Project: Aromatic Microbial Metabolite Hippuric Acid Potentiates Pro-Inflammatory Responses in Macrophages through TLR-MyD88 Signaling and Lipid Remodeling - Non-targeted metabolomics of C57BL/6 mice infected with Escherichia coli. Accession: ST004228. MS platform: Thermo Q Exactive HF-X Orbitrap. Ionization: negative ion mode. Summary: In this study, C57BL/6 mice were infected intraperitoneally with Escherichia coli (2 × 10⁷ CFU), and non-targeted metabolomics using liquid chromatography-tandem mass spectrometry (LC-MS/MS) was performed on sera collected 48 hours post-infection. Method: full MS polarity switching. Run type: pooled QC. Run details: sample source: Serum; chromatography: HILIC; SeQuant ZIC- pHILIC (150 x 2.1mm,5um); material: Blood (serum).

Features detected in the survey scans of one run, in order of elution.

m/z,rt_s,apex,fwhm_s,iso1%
409.236,373,3.3e5,10,-
435.252,373,2.2e5,10,-
144.975,373,2.0e5,86,-
112.986,374,1.2e6,5,-
285.972,374,2.6e5,19,-
254.882,376,1.6e6,24,-
287.970,376,2.6e5,24,-
93.035,377,4.2e6,10,-
115.076,377,1.5e6,115,-
76.970,377,1.0e6,14,-
272.944,378,3.5e6,16,7
128.035,378,1.6e6,21,-
267.074,378,5.8e5,15,12
294.688,378,2.2e5,14,-
84.009,381,1.8e6,7,-
230.952,381,1.7e6,19,-
101.061,381,1.3e6,5,-
95.980,381,8.4e5,55,-
130.090,381,2.3e5,17,-
191.020,382,1.7e6,5,-
232.950,382,1.6e6,20,5
147.030,383,6.1e5,28,-
87.045,384,1.3e6,12,-
219.175,385,4.2e6,180,-
91.022,385,2.0e6,23,-
152.023,385,2.8e5,17,-
254.016,385,2.0e5,16,-
152.029,387,9.8e5,20,-
185.043,387,2.7e5,11,-
93.035,389,4.0e6,6,-
129.019,389,1.9e6,20,-
223.028,389,2.8e5,16,-
327.130,389,2.5e5,8,-
242.987,390,1.6e6,17,6
96.977,390,5.7e5,163,-
113.024,390,3.6e5,16,-
148.044,391,3.0e6,3,-
123.902,391,2.5e5,16,-
138.020,392,2.6e6,14,-
87.045,392,1.2e6,41,-
171.139,392,9.8e5,16,-
345.012,392,3.7e5,15,-
136.040,394,4.7e5,14,-
216.099,395,3.9e5,18,-
328.157,395,3.5e5,8,28
303.012,395,2.6e5,25,-
208.935,396,1.9e6,8,-
134.895,396,6.9e5,8,-
195.811,398,3.7e6,7,-
199.805,398,2.1e6,7,-
191.020,398,1.9e6,9,-
162.839,398,1.6e6,7,-
160.842,398,1.5e6,7,-
164.836,398,5.1e5,7,-
657.323,398,4.1e5,9,30
174.957,399,4.0e5,25,-
80.917,400,3.5e6,20,-
179.021,400,1.0e6,18,8
332.860,400,3.6e5,21,-
208.935,402,3.9e6,6,-
93.035,402,3.7e6,25,-
246.057,402,2.2e6,10,-
154.058,402,2.0e6,5,-
84.009,402,1.6e6,3,-
75.009,402,1.6e6,17,-
147.030,402,8.6e5,19,-
150.040,402,3.0e5,17,-
330.862,402,3.0e5,42,19
135.030,403,1.6e6,11,-
134.895,403,1.3e6,7,-
258.075,403,2.5e5,16,-
199.098,403,2.0e5,28,-
174.957,404,4.1e5,5,-
129.019,405,2.0e6,6,-
208.986,405,1.2e6,15,-
76.970,405,1.1e6,52,-
308.078,405,4.7e5,21,17
78.919,407,2.6e6,12,-
154.058,407,1.9e6,17,-
252.884,407,1.6e6,24,-
302.007,407,3.6e5,20,-
300.009,407,3.5e5,20,-
137.036,407,2.2e5,48,-
157.123,408,1.6e6,21,-
154.037,408,7.6e5,20,-
228.000,408,3.7e5,51,-
194.906,408,3.3e5,44,-
137.987,409,4.4e5,38,-
260.114,409,3.1e5,9,-
191.020,410,2.7e6,17,-
130.957,410,8.7e5,7,-
372.971,410,3.7e5,36,-
329.103,410,2.6e5,8,-
138.020,411,2.3e6,16,-
129.019,411,2.1e6,5,-
300.040,411,6.8e5,46,-
326.961,411,2.7e5,18,-
102.056,412,1.1e6,77,-
242.078,414,1.4e6,12,11
230.103,414,6.8e5,8,11
445.700,414,2.7e5,11,52
244.119,414,2.3e5,39,-
237.125,416,3.9e6,61,-
191.020,416,3.2e6,9,-
128.035,416,2.8e6,21,-
92.928,416,2.7e6,9,-
196.065,416,2.4e6,15,-
129.019,416,2.2e6,19,-
208.986,416,1.9e6,45,5
164.836,416,1.7e6,9,-
94.925,416,1.7e6,11,-
132.868,416,1.2e6,5,-
164.072,416,8.3e5,5,-
154.037,416,7.5e5,21,-
155.046,416,7.2e5,10,-
279.039,416,6.6e5,5,-
167.837,416,6.1e5,6,-
294.994,416,5.3e5,36,-
206.046,416,4.7e5,5,-
134.865,416,4.2e5,10,-
221.067,416,3.9e5,5,-
281.036,416,3.0e5,4,-
136.863,416,2.9e5,10,-
134.866,416,2.6e5,13,-
322.989,416,2.3e5,10,-
324.987,416,2.2e5,10,-
160.062,416,2.1e5,6,-
84.009,417,1.8e6,18,-
197.082,417,1.3e6,7,8
278.055,417,1.1e6,12,13
105.019,417,8.1e5,24,-
145.062,417,6.1e5,8,-
213.017,417,2.8e5,9,-
204.086,418,3.7e6,7,3
256.060,418,2.9e6,20,7
348.087,418,1.0e6,11,12
174.957,418,6.1e5,14,-
495.120,418,5.8e5,11,23
188.068,418,3.8e5,8,-
397.066,418,3.4e5,9,-
202.120,418,2.7e5,16,-
403.184,418,2.6e5,9,-
171.041,418,2.6e5,11,-
173.540,418,2.0e5,12,-
116.051,419,1.1e6,15,-
177.040,419,4.5e5,17,-
203.077,419,2.7e5,13,-
264.088,419,2.6e5,8,-
192.023,419,2.1e5,34,-
153.031,420,1.5e6,11,-
226.013,420,4.1e5,59,-
199.805,420,3.6e5,7,-
204.080,420,2.2e5,12,-
298.093,421,1.2e6,8,11
258.056,421,8.1e5,25,13
188.093,421,8.1e5,43,-
242.104,421,4.2e5,44,-
175.072,421,4.0e5,9,-
377.048,421,3.6e5,13,-
142.066,421,3.4e5,13,-
268.902,421,2.3e5,26,-
201.054,421,2.1e5,9,-
205.089,421,2.0e5,15,-
429.155,421,2.0e5,8,-
293.115,422,3.9e6,8,14
181.037,422,1.3e6,10,6
187.098,422,9.5e5,9,9
261.041,422,9.3e5,13,14
178.054,422,4.6e5,49,-
414.171,422,4.0e5,12,21
472.129,422,3.4e5,13,19
155.012,422,2.8e5,9,-
281.114,422,2.3e5,9,-
239.059,423,2.5e6,12,12
130.957,423,1.9e6,13,-
180.034,423,2.7e5,9,-
179.056,425,4.3e6,6,5
247.061,425,4.0e5,43,-
283.030,425,2.5e5,10,-
96.977,426,4.7e5,8,-
93.035,427,2.9e6,16,-
209.934,427,1.4e6,16,14
146.082,427,1.1e6,9,-
130.957,428,2.5e6,8,-
269.055,428,1.2e6,12,9
171.103,428,4.9e5,9,-
233.924,428,2.3e5,22,-
149.045,429,3.1e6,9,4
119.035,429,1.9e6,8,-
650.140,429,1.7e6,30,36
157.123,429,1.3e6,19,-
170.997,429,9.9e5,78,-
212.929,429,3.5e5,35,-
143.046,429,2.7e5,10,-
236.060,429,2.3e5,11,-
253.019,429,2.1e5,10,-
286.912,430,2.4e6,24,-
174.957,430,6.8e5,12,-
474.211,430,5.7e5,11,40
134.895,431,2.9e6,34,-
167.023,431,2.1e6,7,-
173.009,431,1.9e6,32,-
209.934,431,1.6e6,20,-
288.909,431,9.9e5,25,-
132.954,431,8.6e5,36,-
98.974,431,3.7e5,4,-
187.019,431,2.2e5,31,-
88.040,432,4.0e6,6,-
131.046,432,3.4e6,6,-
217.108,432,2.7e6,8,8
187.038,432,1.7e6,15,5
232.925,432,1.5e6,24,-
315.072,432,9.7e5,8,11
185.022,432,6.4e5,27,-
211.931,432,5.8e5,22,-
287.912,432,3.4e5,21,-
157.087,432,3.3e5,11,-
273.101,432,3.0e5,40,-
164.840,432,2.8e5,15,-
128.072,432,2.0e5,12,-
191.020,434,2.3e6,17,-
212.023,434,1.3e6,8,6
239.004,434,1.2e6,8,-
122.085,434,1.1e6,7,-
255.035,434,9.4e5,10,-
316.981,434,5.6e5,9,-
96.977,434,4.7e5,9,-
652.136,434,4.7e5,30,44
287.125,434,4.0e5,8,-
334.992,434,3.5e5,8,-
333.012,434,3.2e5,11,-
238.007,434,2.7e5,8,-
254.039,434,2.5e5,11,-
151.061,434,2.1e5,16,-
169.020,435,1.4e6,4,-
160.842,435,1.2e6,7,-
197.808,435,8.8e5,4,-
195.811,435,8.7e5,7,-
267.109,435,4.4e5,7,-
199.805,435,4.4e5,6,-
164.837,435,3.8e5,6,-
96.962,435,2.4e5,6,-
117.075,436,1.2e6,8,9
76.970,436,7.7e5,6,-
122.085,437,1.7e6,7,-
343.078,437,5.1e5,10,16
152.048,437,3.4e5,11,-
96.964,437,2.6e5,7,-
84.009,439,1.7e6,13,-
132.030,439,8.6e5,7,-
114.020,439,4.5e5,8,-
220.083,439,4.2e5,11,-
245.000,439,3.7e5,7,-
100.971,439,2.4e5,28,-
114.056,440,3.3e6,4,-
92.928,440,3.0e6,25,-
181.029,440,1.1e6,11,-
163.025,440,7.2e5,8,-
289.070,440,4.2e5,12,12
164.839,440,3.5e5,8,-
96.962,440,3.3e5,15,-
306.013,440,3.1e5,27,-
196.065,441,2.3e6,28,-
142.999,441,6.1e5,31,-
329.923,441,4.6e5,27,-
452.119,441,3.2e5,10,23
72.943,443,1.3e6,15,-
136.892,443,1.0e6,49,-
215.093,443,7.7e5,16,-
162.839,443,2.8e5,10,-
336.899,444,6.4e5,46,-
130.957,445,1.8e6,6,-
257.925,445,3.4e5,12,-
440.872,445,2.1e5,10,33
92.928,446,3.5e6,9,-
330.919,446,2.3e6,29,20
312.909,446,2.2e6,29,24
72.943,446,2.0e6,4,-
70.946,446,1.9e6,16,-
229.048,446,1.1e6,10,8
120.070,446,9.3e5,15,-
150.033,446,7.5e5,7,-
252.942,446,5.6e5,10,-
311.912,446,5.3e5,27,-
276.932,446,4.4e5,12,-
304.016,446,3.9e5,24,-
177.040,446,3.4e5,15,-
290.088,446,3.1e5,10,-
166.835,446,2.7e5,10,-
152.030,446,2.6e5,7,-
152.884,446,2.4e5,11,-
234.931,446,2.2e5,15,-
197.958,446,2.2e5,10,-
166.837,446,2.2e5,10,-
259.921,446,2.1e5,13,-
165.040,447,4.3e6,8,5
324.073,447,3.4e6,8,14
134.895,447,3.2e6,12,-
94.925,447,2.5e6,10,-
287.052,447,2.1e6,8,12
248.054,447,1.9e6,44,-
258.921,447,1.4e6,30,-
111.020,447,1.1e6,8,-
162.842,447,9.2e5,11,-
164.839,447,8.7e5,8,-
174.957,447,8.5e5,17,-
198.954,447,7.4e5,12,-
152.996,447,5.0e5,7,-
165.837,447,4.5e5,20,-
163.840,447,4.4e5,21,-
74.940,447,3.3e5,13,-
144.030,447,3.2e5,7,-
313.057,447,2.9e5,8,-
135.895,447,2.9e5,43,-
360.049,447,2.4e5,8,-
108.902,447,2.3e5,17,-
269.014,447,2.3e5,7,-
193.072,447,2.1e5,11,-
130.957,448,1.8e6,6,-
136.033,448,1.5e6,3,-
191.020,449,2.7e6,11,-
346.162,449,8.1e5,8,15
239.004,450,2.6e6,7,4
129.019,450,2.5e6,26,-
87.009,450,1.1e6,53,-
238.007,450,6.6e5,7,-
230.103,450,4.2e5,8,-
216.088,450,2.6e5,9,-
145.051,450,2.3e5,18,-
197.808,452,3.3e6,4,-
195.811,452,2.7e6,4,-
228.994,452,2.3e6,69,7
316.981,452,2.1e6,7,-
334.992,452,1.7e6,6,9
199.805,452,1.7e6,4,-
279.053,452,1.6e6,6,-
75.009,452,1.4e6,37,-
179.056,452,1.2e6,13,6
160.842,452,7.4e5,6,-
162.839,452,7.3e5,4,-
278.057,452,4.8e5,6,-
96.977,452,4.5e5,4,-
333.995,452,4.1e5,6,-
271.067,452,3.1e5,3,-
192.989,452,2.7e5,6,-
341.147,452,2.1e5,10,-
161.009,452,2.0e5,13,-
76.970,453,9.5e5,6,-
174.957,453,7.4e5,7,-
308.995,453,5.3e5,7,-
315.985,453,4.7e5,8,-
394.958,453,4.2e5,6,-
254.882,453,2.7e5,8,-
327.057,453,2.6e5,6,-
252.884,453,2.6e5,8,-
317.980,453,2.3e5,7,-
185.013,453,2.2e5,7,-
93.035,454,3.3e6,7,-
138.020,454,2.1e6,36,-
87.009,454,1.1e6,15,-
277.086,454,5.4e5,9,-
323.079,454,4.1e5,9,-
149.045,455,1.4e6,10,5
211.001,455,1.3e6,8,6
303.058,455,1.1e6,7,9
194.906,455,9.0e5,10,-
272.944,455,2.3e5,7,-
270.946,455,2.2e5,7,-
168.078,456,8.1e5,9,9
632.174,456,3.6e5,42,41
139.985,456,2.8e5,8,-
379.030,456,2.8e5,7,-
197.808,457,3.2e6,5,-
195.811,457,2.2e6,6,-
199.805,457,1.5e6,5,-
168.018,457,1.5e6,5,-
162.839,457,4.7e5,6,-
160.842,457,4.5e5,6,-
224.980,458,3.3e5,10,-
93.035,459,3.5e6,8,-
357.032,459,2.1e6,10,11
124.015,459,9.2e5,6,-
143.108,461,1.8e6,35,-
91.022,461,1.8e6,17,-
189.003,461,6.1e5,11,-
190.051,461,2.5e5,10,-
168.018,462,2.3e6,8,5
84.009,462,2.3e6,24,-
101.024,462,1.3e6,4,-
217.030,462,7.6e5,20,8
187.109,462,7.3e5,9,8
359.099,462,3.8e5,9,20
83.763,462,3.3e5,13,-
378.109,462,3.0e5,16,-
83.764,462,2.8e5,12,-
215.033,463,2.1e6,19,-
197.808,463,1.5e6,7,-
124.015,463,9.7e5,7,-
199.805,463,8.1e5,8,-
173.082,463,3.4e5,20,-
